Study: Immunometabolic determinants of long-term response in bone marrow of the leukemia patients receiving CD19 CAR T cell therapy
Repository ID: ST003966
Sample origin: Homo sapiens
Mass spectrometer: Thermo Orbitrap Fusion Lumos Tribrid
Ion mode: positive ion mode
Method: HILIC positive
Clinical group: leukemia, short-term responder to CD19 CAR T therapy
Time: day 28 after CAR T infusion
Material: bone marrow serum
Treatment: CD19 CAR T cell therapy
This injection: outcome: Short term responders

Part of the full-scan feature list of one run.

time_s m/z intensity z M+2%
310 178.2901 2.1e6 - -
310 508.3394 1.9e6 1 -
310 116.1071 2.3e5 - -
310 124.3374 2.2e5 - -
311 757.6214 9.9e5 1 -
311 759.6358 7.7e5 1 -
311 534.2958 4.0e5 - -
311 502.3284 3.5e5 - -
311 124.3352 3.4e5 - -
311 125.0903 2.1e5 - -
311 120.0807 1.4e6 - -
311 124.0841 1.0e6 - -
311 727.5750 7.3e5 - -
311 392.2797 5.0e5 - -
311 358.2953 4.8e5 - -
311 157.0720 4.1e5 - -
311 528.3078 4.0e5 - -
312 478.3287 1.3e6 - -
312 192.1747 4.1e5 - -
312 92.0369 3.8e5 - -
312 127.0866 1.9e5 - -
312 508.3759 2.1e6 1 -
312 731.6050 2.0e6 1 -
312 526.2922 7.1e5 - -
313 199.0826 1.2e6 - -
313 516.3061 4.6e5 - -
314 175.0867 6.3e5 - -
314 311.1311 1.1e6 - -
314 725.5563 3.7e5 - -
314 99.0916 3.1e5 - -
314 78.1748 3.0e5 - -
314 137.1073 2.8e5 - -
315 125.0709 1.9e6 - -
315 330.2639 9.0e5 - -
315 77.9509 2.9e5 - -
315 224.1757 2.4e5 - -
315 102.0913 2.1e5 - -
315 416.3371 1.9e5 - -
315 689.5584 1.5e6 1 -
315 248.1700 6.5e5 - -
315 244.1908 2.9e5 - -
315 90.0550 2.5e5 - -
315 222.1124 1.8e5 - -
315 100.0756 1.8e5 - -
316 503.2961 9.5e5 - -
316 129.0658 3.2e5 - -
316 460.2035 2.8e5 - -
316 163.0502 2.0e5 - -
316 80.0495 1.9e5 - -
317 673.5273 2.1e6 1 -
317 169.0607 6.6e5 - -
317 126.1364 6.6e5 - -
317 661.5276 4.3e5 - -
317 112.0757 2.7e5 - -
317 282.0971 2.4e5 - -
317 138.0913 2.4e5 - -
317 663.4527 2.2e5 - -
317 129.1022 7.2e5 - -
317 366.2637 7.1e5 - -
317 101.1073 5.5e5 - -
317 312.1307 5.2e5 - -
317 141.0658 5.0e5 - -
317 504.3075 4.5e5 - -
317 444.3801 3.2e5 - -
317 180.0880 3.2e5 - -
317 228.0690 3.1e5 - -
317 305.2687 2.8e5 - -
317 500.2767 2.7e5 - -
317 490.2919 2.5e5 - -
317 280.1543 2.2e5 - -
317 339.2893 2.1e5 - -
317 280.1366 2.0e5 - -
318 647.5119 1.0e6 1 -
318 312.2171 6.9e5 - -
318 156.1131 6.1e5 - -
318 158.1288 4.5e5 - -
318 82.0525 4.1e5 - -
318 308.2798 3.4e5 - -
318 266.1658 2.7e5 - -
318 228.0198 2.6e5 - -
318 339.1532 2.5e5 - -
318 122.0812 2.1e5 - -
318 217.1046 4.2e5 - -
318 166.0973 2.2e5 - -
318 238.1916 1.9e5 - -
318 116.1070 1.9e5 - -
319 158.1539 1.5e6 - -
319 506.3600 1.0e6 1 -
319 140.0019 3.4e5 - -
319 187.0715 2.0e5 - -
319 178.1227 1.9e5 - -
319 494.3595 4.6e5 - -
319 143.0815 4.0e5 - -
319 146.9804 3.0e5 - -
319 166.0723 2.9e5 - -
319 213.1134 2.6e5 - -
319 225.1347 2.4e5 - -
319 380.1679 2.2e5 - -
320 340.2482 1.3e6 1 -
320 302.2149 7.1e5 - -
320 219.0571 5.7e5 - -
320 118.1226 5.1e5 - -
320 313.2741 3.5e5 - -
320 182.1652 2.8e5 - -
320 196.1809 2.6e5 - -
320 115.1229 2.5e5 - -
320 236.1766 1.9e5 - -
320 454.2927 2.1e6 1 -
320 338.1499 7.4e5 - -
320 452.2772 4.0e5 - -
320 300.2171 3.3e5 - -
320 229.0038 3.0e5 - -
320 476.2767 2.8e5 - -
320 181.0285 2.4e5 - -
320 258.2060 2.1e5 - -
321 440.2772 5.1e5 - -
321 388.3055 3.5e5 - -
321 267.2067 2.0e5 - -
322 86.0964 8.3e5 - -
322 196.1444 5.9e5 - -
322 205.1005 4.5e5 - -
322 279.1703 1.9e6 - -
322 124.9998 1.2e6 - -
322 100.0505 6.7e5 - -
322 170.1288 4.6e5 - -
322 130.0651 3.8e5 - -
323 572.3703 2.0e6 1 -
323 550.3864 1.9e6 1 -
323 98.9841 1.6e6 - -
323 328.2483 1.4e6 - -
323 311.2049 7.0e5 - -
323 552.4016 6.8e5 - -
323 112.0505 5.6e5 - -
323 187.0978 4.2e5 - -
323 116.0706 2.3e5 - -
323 538.3862 8.8e5 - -
323 566.3215 6.3e5 - -
323 540.3655 6.2e5 - -
323 258.1100 3.0e5 - -
324 602.3932 1.2e6 - -
324 506.3593 9.5e5 - -
324 536.3705 9.4e5 - -
324 504.3437 8.2e5 - -
324 302.2331 6.5e5 - -
324 604.4074 4.4e5 - -
325 131.0947 6.4e5 - -
328 124.3351 1.6e6 - -
328 124.3374 1.3e6 - -
328 534.2965 9.1e5 - -
329 438.2982 2.1e6 - -
329 352.1655 1.3e6 - -
329 516.3060 1.5e6 - -
329 339.2893 1.3e6 - -
329 492.3085 1.1e6 - -
329 169.0607 3.0e5 - -
330 159.0764 2.0e6 1 -
330 312.2172 1.3e6 1 -
330 82.0525 3.5e5 - -
330 308.2797 2.3e5 - -
330 115.1230 2.2e5 - -
331 490.2907 1.4e6 - -
331 292.1546 5.1e5 - -
331 129.1022 5.0e5 - -
331 102.1277 4.9e5 - -
331 238.1439 3.6e5 - -
331 220.1333 3.3e5 - -
331 480.3433 2.7e5 - -
331 138.0913 2.1e5 - -
331 166.0723 2.0e5 - -
331 261.0676 1.9e5 - -
331 188.0707 1.6e6 1 -
331 158.1539 1.2e6 - -
331 118.1226 1.1e6 - -
331 313.2739 1.1e6 - -
331 139.1230 5.0e5 - -
331 305.1974 5.0e5 - -
331 385.2737 3.5e5 - -
331 130.1590 3.3e5 - -
331 288.2534 3.0e5 - -
331 190.0975 2.7e5 - -
331 457.3037 2.2e5 - -
331 312.1149 2.0e5 - -
332 361.2739 1.0e6 - -
332 466.2926 1.0e6 1 -
332 83.0603 1.0e6 - -
332 278.1387 7.6e5 1 23
332 625.5188 6.7e5 1 -
332 360.1013 6.3e5 - -
332 524.2746 5.1e5 - -
332 242.2228 4.8e5 - -
332 171.1491 3.4e5 - -
332 177.1387 3.0e5 - -
332 533.2544 2.8e5 - -
332 226.1803 2.2e5 - -
332 129.0658 1.9e5 - -
332 300.2171 6.3e5 1 -
332 341.3049 6.0e5 - -
332 144.9822 3.6e5 - -
332 194.1176 2.8e5 - -
332 291.2532 2.7e5 - -
